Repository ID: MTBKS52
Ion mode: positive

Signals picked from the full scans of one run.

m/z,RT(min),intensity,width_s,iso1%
111.989,5.75,2.2e1,6,-
114.972,5.77,1.6e1,4,-
139.992,5.78,1.1e1,3,-
581.100,5.79,1.1e1,6,-
171.992,5.80,1.3e1,5,-
158.006,5.83,3.4e1,4,-
1491.207,5.83,7.1e0,4,-
130.968,5.84,5.0e1,3,-
141.964,5.85,4.1e1,7,-
111.521,5.85,9.1e0,6,-
155.001,5.86,1.5e1,3,-
100.514,5.89,1.3e1,9,-
143.046,5.92,1.0e1,10,-
570.300,5.96,1.3e1,3,-
128.955,5.97,5.6e1,12,-
112.961,5.97,1.0e1,4,-
111.987,5.98,2.3e1,10,-
154.992,5.98,1.9e1,3,-
137.976,5.99,9.0e0,5,-
143.040,5.99,8.1e0,4,-
186.953,6.00,3.7e1,8,-
158.001,6.00,3.5e1,6,-
100.514,6.00,1.7e1,6,-
130.007,6.00,1.2e1,6,-
158.004,6.01,3.5e1,25,-
102.017,6.02,1.8e1,5,-
171.992,6.02,1.3e1,4,-
115.969,6.03,1.6e1,6,-
1048.058,6.03,8.7e0,4,-
112.021,6.04,2.4e1,9,-
469.079,6.05,3.8e1,5,-
497.127,6.05,7.1e0,5,-
126.963,6.05,6.5e0,5,-
775.149,6.05,3.8e1,3,37
130.011,6.06,2.1e1,20,-
1478.085,6.06,8.1e0,3,-
114.969,6.07,1.2e1,5,-
156.971,6.08,1.0e1,6,-
527.124,6.09,1.8e1,4,-
143.959,6.09,8.1e0,5,-
112.023,6.10,1.7e1,4,-
141.963,6.11,4.4e1,9,-
671.137,6.12,2.0e1,5,-
143.038,6.12,1.0e1,5,-
570.305,6.13,1.9e1,5,-
169.976,6.13,1.6e1,4,-
112.961,6.14,1.6e1,4,-
241.880,6.15,1.0e1,5,-
110.021,6.16,1.6e1,10,-
145.931,6.19,1.3e1,3,-
141.965,6.20,4.1e1,8,-
102.016,6.20,1.6e1,10,-
115.971,6.21,1.9e1,7,-
116.976,6.21,7.1e0,6,-
156.975,6.22,1.3e1,5,-
184.981,6.22,1.0e1,6,-
186.955,6.23,4.5e1,15,-
241.871,6.23,8.1e0,4,-
143.964,6.27,9.1e0,5,-
509.115,6.27,1.4e1,3,-
169.983,6.29,1.8e1,3,-
139.993,6.30,1.4e1,7,-
197.151,6.31,2.4e1,4,-
145.935,6.31,1.4e1,6,-
114.980,6.32,9.1e0,4,-
683.301,6.33,2.1e1,2,-
102.023,6.33,1.7e1,4,-
100.512,6.33,1.0e1,10,-
137.975,6.33,7.0e0,5,-
112.019,6.34,3.0e1,16,-
457.088,6.35,2.4e1,3,-
111.988,6.36,2.5e1,14,-
141.965,6.38,4.2e1,3,-
126.964,6.38,8.1e0,4,-
547.255,6.41,4.8e1,3,-
600.298,6.41,2.6e1,2,-
112.965,6.42,1.9e1,5,-
171.992,6.43,1.6e1,9,-
130.008,6.44,1.5e1,6,-
102.020,6.44,1.5e1,9,-
154.996,6.44,1.2e1,4,-
177.130,6.44,7.1e0,3,-
159.969,6.47,1.4e1,7,-
140.999,6.48,9.1e0,6,-
113.018,6.48,8.1e0,3,-
158.003,6.49,3.3e1,18,-
182.960,6.49,1.4e1,6,-
127.969,6.49,9.1e0,6,-
143.045,6.49,8.9e0,5,-
128.954,6.49,5.8e1,16,-
115.971,6.50,1.3e1,3,-
130.011,6.53,2.3e1,10,-
154.990,6.53,1.5e1,4,-
111.986,6.57,2.0e1,9,-
169.983,6.58,1.4e1,4,-
112.959,6.58,1.1e1,4,-
115.969,6.59,1.9e1,4,-
114.970,6.59,1.0e1,4,-
140.963,6.60,8.1e0,4,-
128.957,6.60,5.4e1,6,-
102.018,6.61,1.8e1,7,-
156.966,6.62,1.5e1,6,-
800.221,6.63,2.3e1,4,70
154.996,6.63,2.0e1,5,-
141.962,6.65,4.5e1,31,-
100.512,6.65,1.6e1,9,-
100.515,6.67,1.5e1,14,-
184.977,6.67,1.0e1,4,-
158.007,6.68,3.3e1,4,-
171.994,6.68,2.1e1,5,-
154.990,6.68,1.4e1,4,-
169.980,6.69,1.6e1,4,-
114.971,6.70,9.1e0,4,-
128.956,6.71,5.2e1,8,-
112.020,6.72,2.9e1,28,-
111.525,6.72,9.1e0,7,-
143.956,6.73,1.1e1,3,-
115.964,6.77,1.6e1,5,-
145.932,6.77,1.2e1,3,-
110.023,6.77,2.5e1,44,-
186.955,6.78,4.9e1,21,-
100.517,6.78,1.3e1,4,-
143.047,6.78,1.0e1,5,-
169.975,6.79,2.1e1,5,-
111.985,6.81,1.9e1,4,-
184.978,6.82,1.6e1,4,-
159.966,6.82,1.3e1,6,-
182.969,6.82,8.1e0,3,-
130.011,6.82,1.9e1,20,-
154.985,6.83,1.9e1,6,-
117.961,6.83,8.1e0,7,-
303.875,6.83,7.1e0,8,-
171.994,6.86,1.7e1,7,-
182.989,6.86,1.2e1,4,-
275.875,6.86,6.3e0,4,-
154.989,6.87,2.2e1,3,-
158.005,6.90,3.2e1,9,-
111.523,6.91,1.3e1,2,-
100.517,6.91,1.1e1,4,-
186.960,6.92,3.3e1,4,-
112.961,6.92,1.2e1,11,-
415.131,6.93,1.2e1,3,-
112.968,6.95,1.6e1,7,-
156.970,6.95,1.2e1,8,-
126.964,6.95,8.7e0,5,-
110.021,6.96,1.9e1,6,-
171.992,6.96,1.7e1,3,-
102.015,6.96,9.6e0,4,-
111.986,6.97,2.3e1,7,-
128.957,6.98,5.4e1,10,-
169.972,6.98,1.3e1,3,-
130.014,7.00,2.0e1,7,-
111.523,7.00,6.4e0,3,-
557.135,7.01,3.6e1,4,-
139.994,7.01,1.5e1,3,-
128.953,7.02,5.3e1,3,-
115.966,7.03,1.7e1,5,-
186.958,7.04,4.1e1,4,-
102.019,7.04,2.0e1,7,-
100.512,7.06,2.0e1,11,-
159.969,7.06,1.7e1,15,-
110.021,7.08,1.7e1,3,-
714.009,7.09,2.2e1,3,-
171.994,7.13,2.1e1,6,-
110.023,7.13,1.6e1,5,-
171.986,7.14,1.3e1,8,-
177.130,7.15,5.3e1,5,-
374.271,7.15,3.9e1,4,-
709.333,7.15,3.8e1,3,-
135.122,7.15,3.6e1,3,-
107.088,7.15,1.1e1,4,-
177.126,7.16,5.3e1,3,-
708.325,7.16,5.0e1,3,-
621.394,7.16,4.2e1,4,-
133.101,7.16,3.3e1,3,-
585.380,7.16,2.7e1,2,-
163.038,7.16,2.6e1,3,-
706.327,7.16,2.6e1,2,-
307.078,7.17,5.3e1,4,-
311.209,7.17,4.2e1,5,-
387.126,7.17,2.5e1,4,-
557.134,7.20,4.1e1,3,-
126.969,7.20,9.1e0,6,-
141.957,7.20,2.7e1,4,-
158.006,7.23,3.2e1,8,-
115.972,7.24,1.7e1,7,-
193.119,7.25,1.8e1,2,-
143.042,7.25,1.0e1,3,-
112.519,7.25,9.1e0,6,-
211.133,7.26,1.8e1,4,-
130.009,7.26,2.0e1,15,-
128.955,7.28,5.4e1,7,-
139.989,7.29,1.7e1,10,-
116.976,7.29,7.1e0,3,-
115.977,7.30,1.4e1,5,-
143.964,7.30,1.3e1,6,-
169.979,7.31,1.8e1,7,-
241.880,7.31,1.4e1,6,-
111.986,7.32,3.1e1,4,-
100.514,7.32,1.6e1,16,-
